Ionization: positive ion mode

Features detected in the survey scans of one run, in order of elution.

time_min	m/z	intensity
10.71	159.967	1.2e1
10.71	469.104	8.0e0
10.72	158.004	2.9e1
10.72	452.216	2.3e1
10.72	159.970	1.1e1
10.73	412.193	1.8e1
10.73	143.961	1.7e1
10.76	186.958	3.1e1
10.76	117.967	1.2e1
10.76	141.002	1.3e1
10.76	171.993	7.4e0
10.78	139.990	2.6e1
10.78	184.984	2.5e1
10.78	115.968	2.1e1
10.78	111.988	1.4e1
10.78	102.025	1.1e1
10.80	111.523	1.9e1
10.80	130.012	1.4e1
10.81	141.966	4.7e1
10.81	186.962	3.6e1
10.82	520.242	5.1e1
10.82	130.971	4.2e1
10.82	241.881	1.7e1
10.85	113.970	5.6e1
10.86	139.994	2.8e1
10.86	115.974	2.1e1
10.86	112.521	1.2e1
10.86	159.970	1.2e1
10.87	112.969	1.1e1
10.87	113.020	1.5e1
10.87	153.986	8.1e0
10.89	128.955	2.8e1
10.89	145.963	7.1e0
10.90	157.000	8.1e0
10.91	117.958	8.1e0
10.92	141.961	4.2e1
10.93	113.969	4.8e1
10.93	113.017	1.7e1
10.94	279.220	1.5e1
10.94	101.075	1.0e1
10.95	130.011	1.3e1
10.96	110.023	3.2e1
10.96	333.122	1.9e1
10.96	331.128	1.7e1
10.97	351.134	2.4e1
10.98	140.997	1.7e1
10.98	113.020	1.3e1
10.98	332.122	7.4e0
10.98	100.017	1.1e1
11.00	110.025	2.5e1
11.00	101.081	1.7e1
11.01	130.972	2.8e1
11.02	143.968	2.7e1
11.03	430.872	1.6e1
11.03	111.989	1.1e1
11.04	117.968	1.0e1
11.04	130.016	1.7e1
11.05	143.037	8.1e0
11.07	141.961	3.4e1
11.07	139.990	3.2e1
11.08	158.002	2.7e1
11.09	115.970	2.3e1
11.09	701.320	1.6e1
11.12	302.972	1.4e1
11.13	558.135	5.4e1
11.13	559.140	4.8e1
11.13	142.995	7.5e0
11.13	153.985	7.1e0
11.14	469.214	5.8e1
11.14	158.007	2.4e1
11.14	114.979	8.1e0
11.15	561.141	3.4e1
11.15	467.106	2.0e1
11.15	563.136	1.7e1
11.15	101.074	1.2e1
11.16	506.224	4.2e1
11.17	101.512	9.1e0
11.18	113.020	1.2e1
11.18	165.984	8.1e0
11.19	115.971	2.0e1
11.19	143.963	1.8e1
11.19	100.018	8.1e0
11.20	291.178	1.3e1
11.20	128.953	2.9e1
11.20	577.169	1.7e1
11.20	534.180	1.5e1
11.20	112.958	7.6e0
11.22	139.995	2.9e1
11.22	130.009	1.5e1
11.22	100.022	8.1e0
11.23	1352.619	2.1e1
11.23	130.013	1.6e1
11.23	140.997	1.5e1
11.23	1015.001	1.4e1
11.24	141.967	4.6e1
11.25	619.215	2.8e1
11.25	288.623	2.5e1
11.25	1014.482	2.2e1
11.26	412.193	5.4e1
11.26	287.625	2.6e1
11.26	548.754	1.4e1
11.26	546.767	1.2e1
11.26	1018.474	1.0e1
11.26	184.071	1.0e1
11.26	158.004	2.6e1
11.27	169.979	1.2e1
11.29	184.987	2.0e1
11.29	631.154	1.0e1
11.30	596.268	4.2e1
11.30	562.243	2.7e1
11.30	137.968	8.1e0
11.31	637.158	3.6e1
11.31	602.226	2.3e1
11.33	632.149	3.9e1
11.33	111.983	1.3e1
11.34	617.205	1.6e1
11.34	571.207	1.4e1
11.34	112.524	8.1e0
11.35	532.313	4.8e1
11.35	568.204	2.4e1
11.35	544.232	1.6e1
11.35	113.020	1.6e1
11.35	101.077	1.3e1
11.35	112.964	9.1e0
11.35	286.109	9.1e0
11.37	182.967	1.5e1
11.37	115.970	2.1e1
11.39	110.023	2.9e1
11.40	184.983	3.1e1
11.40	186.963	2.8e1
11.41	140.997	1.4e1
11.41	100.018	1.2e1
11.42	113.969	4.1e1
11.42	117.959	9.8e0
11.43	241.879	1.2e1
11.45	130.014	1.2e1
11.47	982.457	4.3e1
11.47	259.198	3.2e1
11.47	558.143	2.6e1
11.47	229.048	2.3e1
11.47	558.128	2.5e1
11.47	563.148	2.3e1
11.47	506.230	2.1e1
11.47	467.100	1.8e1
11.47	985.482	1.6e1
11.48	143.965	1.9e1
11.48	562.136	1.3e1
11.49	529.217	5.9e1
11.50	561.146	3.1e1
11.50	560.143	2.3e1
11.50	528.208	2.2e1
11.50	300.968	1.2e1
11.50	1065.345	9.1e0
11.51	1024.514	2.3e1
11.51	141.003	1.7e1
11.51	541.720	1.3e1
11.51	564.161	1.1e1
11.52	452.217	5.4e1
11.52	287.622	2.6e1
11.53	141.965	3.1e1
11.53	619.214	2.4e1
11.53	289.627	1.2e1
11.53	154.973	1.1e1
11.53	115.969	1.6e1
11.54	336.252	5.0e1
11.54	302.971	8.1e0
11.55	186.958	3.0e1
11.55	130.019	1.4e1
11.57	143.963	1.7e1
11.58	560.342	6.5e1
11.58	546.323	5.0e1
11.58	511.231	3.3e1
11.58	571.211	3.2e1
11.58	243.205	2.4e1
11.58	311.022	2.3e1
11.58	279.226	2.1e1
11.58	610.204	1.5e1
11.58	596.288	1.4e1
11.58	113.021	1.4e1
11.59	497.282	6.5e1
11.59	569.206	4.9e1
11.59	1052.550	3.3e1
11.59	633.161	2.8e1
11.60	568.205	5.5e1
11.60	128.957	2.2e1
11.60	405.244	1.5e1
11.60	313.024	1.3e1
11.62	158.005	3.2e1
11.62	461.109	1.1e1
11.63	580.248	2.8e1
11.63	521.324	1.3e1
11.64	501.243	1.6e1
11.64	125.970	8.2e0
11.64	333.217	8.1e0
11.65	139.990	3.3e1
11.65	186.954	2.8e1
11.66	184.984	3.1e1
11.67	100.514	3.2e1
11.67	142.992	9.1e0
11.67	137.970	8.1e0
